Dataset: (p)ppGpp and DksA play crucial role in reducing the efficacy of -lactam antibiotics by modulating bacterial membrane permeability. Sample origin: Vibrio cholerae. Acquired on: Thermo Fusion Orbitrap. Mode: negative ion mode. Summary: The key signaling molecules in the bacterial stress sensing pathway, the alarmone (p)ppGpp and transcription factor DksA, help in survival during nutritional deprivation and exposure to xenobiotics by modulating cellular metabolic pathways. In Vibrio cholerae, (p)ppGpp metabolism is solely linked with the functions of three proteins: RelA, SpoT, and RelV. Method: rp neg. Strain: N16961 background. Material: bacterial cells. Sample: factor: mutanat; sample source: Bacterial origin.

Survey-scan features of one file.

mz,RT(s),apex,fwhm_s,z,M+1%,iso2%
814.4381,707,8.8e3,14,-,-,-
236.9993,707,8.7e3,96,-,-,-
150.9987,707,8.7e3,55,-,-,-
90.9943,707,7.5e3,30,-,-,-
188.9980,707,7.5e3,29,-,-,-
84.9510,707,6.6e3,29,-,-,-
468.9924,707,6.6e3,36,-,-,-
632.4301,709,2.5e4,16,1,44,-
128.9496,709,2.0e4,62,-,-,-
254.9899,709,1.4e4,52,-,-,-
954.4259,709,1.3e4,16,-,-,-
761.4591,709,1.3e4,18,-,-,-
844.4665,709,1.1e4,12,-,-,-
835.4413,709,1.0e4,14,-,-,-
354.9834,709,9.4e3,64,-,-,-
850.4494,709,9.3e3,11,-,-,-
387.1147,709,8.9e3,85,-,-,-
948.4085,709,8.7e3,9,-,-,-
391.2258,709,8.1e3,30,-,-,-
718.5406,709,8.0e3,23,-,-,-
917.4332,709,7.7e3,11,-,-,-
876.4095,709,6.6e3,13,-,-,-
389.0052,709,5.9e3,12,-,-,-
180.9893,711,2.0e4,99,-,-,-
148.9496,711,1.9e4,48,-,-,-
129.9362,711,1.8e4,64,-,-,-
132.9424,711,1.3e4,60,-,-,-
262.9924,711,1.1e4,101,-,-,-
441.1268,711,1.0e4,14,-,-,-
118.9924,711,1.0e4,128,-,-,-
455.1425,711,9.3e3,12,-,-,-
212.9792,711,8.6e3,60,-,-,-
227.9668,711,8.1e3,62,-,-,-
841.4584,711,7.7e3,14,-,-,-
272.9592,711,5.6e3,20,-,-,-
114.9339,712,1.9e4,78,-,-,-
192.9894,712,1.6e4,80,-,-,-
320.8865,712,1.1e4,36,-,-,-
91.0137,712,1.1e4,21,-,-,-
145.9235,712,9.9e3,20,-,-,-
172.8678,712,9.0e3,29,-,-,-
903.4291,712,8.0e3,7,-,-,-
142.9924,712,7.4e3,91,-,-,-
396.1464,712,7.1e3,16,-,-,-
150.9467,712,7.0e3,9,-,-,-
132.9816,712,7.0e3,14,-,-,-
159.9818,712,5.9e3,60,-,-,-
242.9863,712,5.5e3,16,-,-,-
160.9763,714,3.4e4,41,-,-,-
434.8720,714,2.5e4,14,-,-,-
662.4781,714,2.4e4,29,-,-,-
159.9792,714,2.3e4,68,-,-,-
849.4455,714,1.8e4,18,-,-,-
133.9234,714,1.5e4,37,-,-,-
170.8708,714,1.5e4,27,-,-,-
278.9079,714,1.4e4,16,-,-,-
797.4381,714,1.4e4,27,-,-,-
233.8612,714,1.3e4,16,-,-,-
308.9072,714,1.3e4,20,-,-,-
486.8821,714,1.2e4,14,-,-,-
144.9039,714,1.1e4,21,-,-,-
296.8825,714,1.1e4,14,-,-,-
286.9700,714,1.1e4,27,-,-,-
826.4732,714,1.0e4,27,-,-,-
813.4691,714,9.7e3,25,-,-,-
418.8946,714,9.3e3,18,-,-,-
119.9074,714,8.7e3,25,-,-,-
201.8893,714,8.3e3,21,-,-,-
855.4623,714,7.8e3,20,-,-,-
364.8697,714,7.1e3,11,-,-,-
410.1622,714,6.3e3,11,-,-,-
294.8853,716,3.2e4,18,-,-,-
502.8596,716,3.2e4,16,-,-,-
873.4909,716,3.0e4,23,1,50,-
182.8588,716,2.6e4,20,-,-,-
356.9241,716,2.6e4,25,-,-,-
430.8603,716,2.1e4,16,-,-,-
424.9116,716,2.1e4,29,-,-,-
899.5069,716,1.9e4,25,1,57,-
218.9824,716,1.8e4,27,-,-,-
164.8361,716,1.7e4,20,-,-,-
498.8478,716,1.7e4,18,-,-,-
184.8578,716,1.4e4,20,-,-,-
302.8994,716,1.3e4,32,-,-,-
216.9372,716,1.3e4,37,-,-,-
163.8973,716,1.2e4,29,-,-,-
396.8682,716,1.1e4,18,-,-,-
260.9023,716,1.1e4,21,-,-,-
207.8368,716,1.0e4,18,-,-,-
205.8397,716,9.7e3,16,-,-,-
330.8777,716,9.5e3,23,-,-,-
587.8373,716,8.9e3,18,-,-,-
235.8582,716,8.7e3,16,-,-,-
322.8870,716,8.3e3,32,-,-,-
279.8668,716,7.5e3,16,-,-,-
136.9322,716,6.9e3,23,-,-,-
256.8815,716,6.8e3,27,-,-,-
570.8471,718,3.3e4,16,-,-,-
138.8690,718,2.9e4,18,-,-,-
457.8794,718,2.6e4,21,-,-,-
